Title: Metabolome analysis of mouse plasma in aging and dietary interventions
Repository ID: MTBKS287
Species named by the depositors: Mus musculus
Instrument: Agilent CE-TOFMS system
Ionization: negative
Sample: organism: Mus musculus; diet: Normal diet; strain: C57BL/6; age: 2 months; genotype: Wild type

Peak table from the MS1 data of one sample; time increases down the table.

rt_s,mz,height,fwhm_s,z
176,118.857,1.7e3,6,-
176,150.044,1.6e3,16,-
176,121.291,2.3e3,5,-
176,118.287,2.2e3,7,-
177,120.985,2.6e3,5,-
178,119.989,7.1e3,4,-
178,61.209,2.5e3,5,-
178,92.191,3.9e3,7,-
178,60.818,2.8e3,4,-
180,59.851,9.5e3,4,-
180,120.607,3.8e3,6,-
181,120.639,3.5e3,9,-
181,61.245,2.3e3,5,-
183,60.261,6.3e3,7,-
184,59.720,1.3e4,11,-
184,137.048,2.1e3,21,-
184,194.989,1.5e3,6,-
184,61.519,1.8e3,6,-
185,121.279,2.4e3,5,-
186,121.908,1.5e3,6,-
186,58.741,4.5e3,9,-
186,61.404,2.1e3,5,-
186,121.837,1.6e3,6,-
187,59.653,1.4e4,6,-
187,118.927,2.0e3,5,-
188,120.243,6.2e3,7,-
188,118.877,1.8e3,9,-
188,121.445,2.1e3,6,-
188,91.036,1.7e3,5,-
189,682.022,1.9e3,96,-
189,106.022,1.9e3,7,-
190,59.900,8.8e3,5,-
190,61.487,1.9e3,7,-
190,61.509,1.8e3,3,-
190,60.185,7.1e3,17,-
190,61.528,1.9e3,8,-
191,60.167,7.0e3,10,-
191,61.090,3.4e3,38,-
192,60.293,5.6e3,6,-
192,60.854,2.9e3,7,-
193,59.983,1.3e4,11,-
193,59.887,8.8e3,6,-
194,61.109,2.7e3,6,-
194,62.030,2.9e3,14,-
195,60.800,3.0e3,3,-
195,121.779,1.6e3,5,-
196,61.300,2.3e3,4,-
196,61.551,1.8e3,7,-
197,92.133,8.5e3,11,-
198,60.397,5.0e3,8,-
198,120.844,3.1e3,6,-
198,121.497,2.1e3,7,-
198,61.811,1.5e3,6,-
199,60.465,4.3e3,5,-
199,120.486,4.3e3,7,-
200,123.990,2.5e3,15,-
200,61.793,1.5e3,7,-
200,120.212,8.0e3,9,-
200,61.797,1.5e3,7,-
202,119.726,1.2e4,9,-
202,121.215,2.5e3,7,-
202,121.921,1.5e3,9,-
202,120.174,8.5e3,9,-
202,120.837,3.0e3,5,-
203,118.224,2.3e3,8,-
203,194.989,1.8e3,23,-
204,59.743,1.2e4,5,-
205,120.588,4.0e3,7,-
206,58.972,4.5e3,14,-
207,58.616,4.1e3,5,-
207,92.191,3.9e3,28,-
207,120.888,3.0e3,5,-
207,106.022,1.8e3,5,-
208,92.325,2.7e3,7,-
208,106.018,2.3e3,5,-
208,121.728,1.6e3,10,-
208,58.910,4.2e3,5,-
208,61.191,2.5e3,7,-
209,58.564,3.3e3,5,-
209,150.049,1.6e3,37,-
210,59.979,1.3e4,3,-
210,121.830,1.5e3,5,-
210,59.653,1.4e4,3,-
210,58.937,4.7e3,8,-
210,61.109,2.9e3,5,-
210,123.994,2.2e3,10,-
210,118.363,2.2e3,5,-
210,61.519,1.8e3,9,-
212,60.185,7.1e3,7,-
212,60.664,3.5e3,7,-
212,121.356,2.2e3,5,-
212,118.060,2.1e3,7,-
212,118.642,1.9e3,5,-
212,61.774,1.6e3,6,-
213,120.332,5.5e3,6,-
213,60.442,4.7e3,5,-
213,121.574,2.0e3,6,-
214,124.032,2.2e3,5,-
214,120.173,8.2e3,4,-
214,61.628,1.7e3,3,-
215,118.414,2.0e3,6,-
215,61.729,1.6e3,7,-
216,60.167,7.0e3,13,-
216,92.219,3.4e3,9,-
216,60.895,2.7e3,7,-
216,121.368,2.2e3,7,-
218,120.409,4.9e3,5,-
219,59.983,1.4e4,32,-
219,60.655,3.7e3,5,-
219,118.363,2.2e3,4,-
219,123.994,2.1e3,5,-
219,106.021,1.8e3,9,-
219,194.984,1.7e3,27,-
220,59.932,7.9e3,5,-
220,119.976,7.4e3,3,-
220,58.848,4.5e3,7,-
221,59.955,7.8e3,5,-
221,124.036,2.5e3,11,-
221,61.436,1.9e3,9,-
222,92.342,2.3e3,5,-
222,61.669,1.5e3,5,-
222,77.023,1.5e3,11,-
222,61.811,1.5e3,7,-
223,60.338,5.3e3,6,-
223,123.990,2.4e3,9,-
223,118.395,2.2e3,6,-
224,59.979,1.3e4,7,-
224,92.133,8.5e3,18,-
224,92.163,4.7e3,14,-
224,75.980,2.1e3,79,-
224,61.587,1.7e3,5,-
224,96.970,1.7e3,61,-
226,144.996,1.6e3,43,-
226,121.843,1.6e3,5,-
226,61.477,1.9e3,5,-
227,121.138,3.1e3,5,-
228,119.937,7.9e3,11,-
228,92.192,4.2e3,15,-
228,60.786,3.1e3,5,-
229,59.631,1.5e4,5,-
229,61.140,2.7e3,7,-
230,59.761,1.2e4,8,-
230,96.970,1.7e3,13,-
231,58.790,4.6e3,5,-
231,121.542,1.9e3,7,-
232,119.772,1.1e4,3,-
232,122.042,2.9e3,8,-
232,123.994,2.1e3,5,-
232,61.455,1.9e3,4,-
232,92.482,1.7e3,5,-
232,137.048,2.2e3,38,-
234,60.189,7.1e3,5,-
234,124.036,2.7e3,67,-
234,121.253,2.4e3,4,-
234,118.155,2.2e3,4,-
234,194.989,1.5e3,8,-
234,61.665,1.7e3,10,-
235,92.415,2.2e3,5,-
236,92.163,4.5e3,9,-
236,120.857,3.0e3,11,-
236,120.895,2.8e3,6,-
236,121.195,2.7e3,5,-
236,150.049,1.5e3,15,-
237,60.673,3.5e3,5,-
237,120.959,2.7e3,5,-
238,60.167,7.4e3,21,-
238,61.811,1.6e3,5,-
238,119.931,7.9e3,7,-
239,58.968,4.5e3,7,-
239,92.471,1.7e3,6,-
240,120.991,2.6e3,9,-
240,61.546,1.8e3,6,-
240,58.607,3.6e3,6,-
240,134.044,2.4e3,52,-
240,123.994,2.1e3,5,-
241,59.946,8.2e3,4,-
241,61.090,3.2e3,13,-
241,61.213,2.4e3,7,-
241,118.136,2.3e3,8,-
241,77.023,1.8e3,5,-
242,60.185,6.9e3,30,-
242,58.750,4.4e3,4,-
242,92.386,2.2e3,6,-
242,61.318,2.2e3,5,-
243,120.499,4.4e3,4,-
244,106.025,1.9e3,7,-
244,118.268,2.3e3,7,-
244,61.637,1.7e3,4,-
245,60.709,3.2e3,6,-
245,123.990,2.3e3,7,-
246,58.892,4.1e3,7,-
246,118.591,2.1e3,5,-
246,92.516,1.6e3,4,-
247,58.937,4.7e3,7,-
247,118.224,2.2e3,7,-
247,194.989,1.5e3,7,-
248,118.921,1.9e3,3,-
248,121.721,1.6e3,8,-
248,121.330,2.4e3,5,-
248,118.616,1.9e3,3,-
249,120.320,5.4e3,5,-
250,61.163,2.4e3,7,-
250,120.269,5.9e3,5,-
250,58.741,4.1e3,5,-
250,120.793,3.4e3,7,-
252,118.927,1.9e3,12,-
252,59.864,9.5e3,6,-
252,60.221,6.9e3,7,-
252,120.486,4.5e3,9,-
252,60.727,3.1e3,3,-
252,150.044,1.5e3,13,-
253,118.073,2.2e3,8,-
254,59.689,1.3e4,5,-
254,92.133,8.4e3,19,-
254,60.551,4.0e3,11,-
254,137.048,2.0e3,19,-
254,75.980,1.9e3,8,-
255,59.914,8.3e3,6,-
256,119.937,7.8e3,7,-
256,61.710,1.6e3,5,-
256,118.692,1.8e3,4,-
257,60.646,3.6e3,4,-
258,60.293,5.6e3,5,-
258,122.043,3.0e3,7,-
258,61.665,1.7e3,9,-
258,61.733,1.6e3,7,-
258,59.979,1.3e4,10,-
258,60.619,3.5e3,4,-
258,61.090,3.2e3,12,-
258,118.717,1.9e3,4,-
258,106.018,1.9e3,5,-
260,123.989,2.5e3,6,-
260,121.407,2.3e3,5,-
260,121.446,2.1e3,5,-
261,120.933,2.8e3,7,-
261,61.109,2.8e3,9,-
261,61.191,2.5e3,9,-
262,120.243,6.8e3,14,-
262,60.234,6.2e3,3,-
262,121.349,2.2e3,5,-
262,118.965,2.0e3,5,-
262,121.753,1.6e3,11,-
262,61.921,1.5e3,5,-
262,60.121,9.2e3,5,-
262,92.163,4.3e3,7,-
262,121.882,1.6e3,5,-
263,60.185,7.2e3,10,-
264,58.972,4.6e3,6,-
264,58.915,4.2e3,5,-
264,122.043,3.0e3,6,-
264,118.017,2.0e3,4,-
264,75.980,1.9e3,90,-
265,118.794,1.7e3,5,-
266,92.191,3.8e3,27,-
266,120.959,2.8e3,12,-
266,61.345,2.1e3,8,-
266,61.647,1.6e3,5,-
266,61.145,2.5e3,3,-
266,118.922,1.9e3,5,-
266,194.984,1.6e3,20,-
267,120.351,5.3e3,6,-
267,61.300,2.2e3,6,-
267,121.869,1.5e3,8,-
268,60.113,9.0e3,5,-
268,118.515,2.0e3,7,-
268,120.639,3.8e3,12,-
269,60.293,5.6e3,7,-
269,106.022,1.7e3,9,-
269,96.969,1.6e3,15,-
270,120.173,8.3e3,3,-
270,60.167,7.3e3,9,-
270,60.560,4.0e3,6,-
270,77.997,3.0e3,7,-
270,61.610,1.9e3,6,-
271,59.979,1.3e4,4,-
271,118.313,2.2e3,3,-
271,118.490,2.0e3,7,-
271,61.473,1.9e3,5,-
272,60.963,2.5e3,6,-
272,118.452,1.9e3,5,-
272,137.044,1.8e3,7,-
272,60.094,1.0e4,7,-
272,123.994,2.3e3,19,-
272,61.720,1.6e3,5,-
273,121.202,2.7e3,5,-
273,118.281,2.2e3,5,-
274,60.148,7.7e3,4,-
274,60.736,3.2e3,5,-
274,91.034,1.6e3,6,-
275,119.848,9.0e3,6,-
275,92.270,2.8e3,7,-
276,59.914,8.4e3,5,-
276,58.714,4.2e3,6,-
276,120.716,3.4e3,5,-
276,59.983,1.4e4,14,-
276,119.982,7.1e3,7,-
276,92.392,2.2e3,6,-
276,137.048,2.1e3,38,-
276,96.970,1.6e3,8,-
277,120.204,8.3e3,6,-
277,60.954,2.6e3,6,-
277,61.277,2.4e3,7,-
277,61.309,2.2e3,5,-
277,118.737,1.8e3,5,-
278,58.972,4.7e3,6,-
278,118.921,2.1e3,8,-
279,59.979,1.3e4,14,-
279,121.369,2.2e3,8,-
279,118.300,2.1e3,4,-
279,61.500,1.9e3,5,-
279,92.471,1.8e3,5,-
280,60.121,9.2e3,7,-
280,60.293,5.8e3,8,-
280,121.625,1.8e3,5,-
280,134.044,2.4e3,68,-
280,118.338,2.2e3,4,-
280,682.025,1.8e3,9,-
281,118.117,2.1e3,8,-
281,134.048,2.0e3,7,-
282,118.223,2.3e3,7,-
282,61.591,1.7e3,5,-
282,121.715,1.7e3,4,-
283,60.167,7.3e3,18,-
283,77.996,2.9e3,7,-
283,92.336,2.5e3,11,-
284,77.993,3.1e3,21,-
284,137.044,1.9e3,6,-
285,120.613,3.7e3,7,-
285,96.974,1.5e3,11,-
286,150.049,1.5e3,10,-
286,58.794,4.5e3,5,-
286,120.665,3.6e3,3,-
286,144.991,1.7e3,13,-
287,59.626,1.5e4,5,-
287,120.243,6.5e3,5,-
288,121.138,3.1e3,5,-
288,60.854,3.0e3,5,-
289,59.743,1.2e4,9,-
289,118.186,2.2e3,3,-
289,123.993,2.1e3,5,-
291,120.383,5.1e3,5,-
291,92.133,8.2e3,6,-
291,92.214,3.4e3,5,-
291,122.047,2.9e3,9,-
291,121.279,2.3e3,5,-
291,118.743,1.8e3,6,-
291,61.944,1.5e3,9,-
292,120.173,8.3e3,6,-
292,58.870,4.4e3,4,-
293,91.035,1.5e3,8,-
293,60.628,3.7e3,11,-
293,118.490,2.0e3,8,-
293,61.665,1.6e3,7,-
295,60.185,7.2e3,42,-
295,61.282,2.1e3,4,-
295,682.022,2.1e3,20,-
297,121.272,2.4e3,5,-
298,60.909,2.7e3,5,-
299,61.345,2.1e3,5,-
299,118.971,1.9e3,9,-
299,61.414,2.0e3,3,-
300,62.058,1.5e3,8,-
301,120.358,5.1e3,3,-
301,60.569,4.0e3,7,-
301,58.537,3.0e3,6,-
301,137.044,1.6e3,3,-
302,58.687,4.4e3,9,-
302,118.154,2.2e3,5,-
303,60.094,1.1e4,9,-
303,58.816,4.4e3,6,-
303,60.736,3.4e3,5,-
303,61.236,2.3e3,7,-
304,60.121,9.5e3,3,-
304,61.546,1.7e3,7,-
305,58.942,5.0e3,6,-
305,92.359,2.3e3,5,-
305,92.437,2.0e3,13,-
305,137.048,1.8e3,5,-
306,120.243,6.7e3,4,-
306,60.600,4.1e3,7,-
306,92.191,3.6e3,5,-
306,124.036,2.3e3,11,-
306,118.097,2.2e3,6,-
307,118.268,2.2e3,5,-
308,60.203,6.6e3,5,-
308,77.023,1.8e3,14,-
309,62.032,2.7e3,8,-
309,120.174,8.5e3,15,-
309,118.173,2.4e3,5,-
310,144.996,1.7e3,59,-
311,106.022,2.0e3,45,-
311,118.591,2.0e3,8,-
311,134.048,1.9e3,5,-
313,59.983,1.3e4,39,-
313,92.191,3.7e3,7,-
313,118.300,2.3e3,5,-
313,123.990,2.1e3,10,-
313,96.970,1.6e3,11,-
313,58.972,4.6e3,17,-
313,58.919,4.5e3,8,-
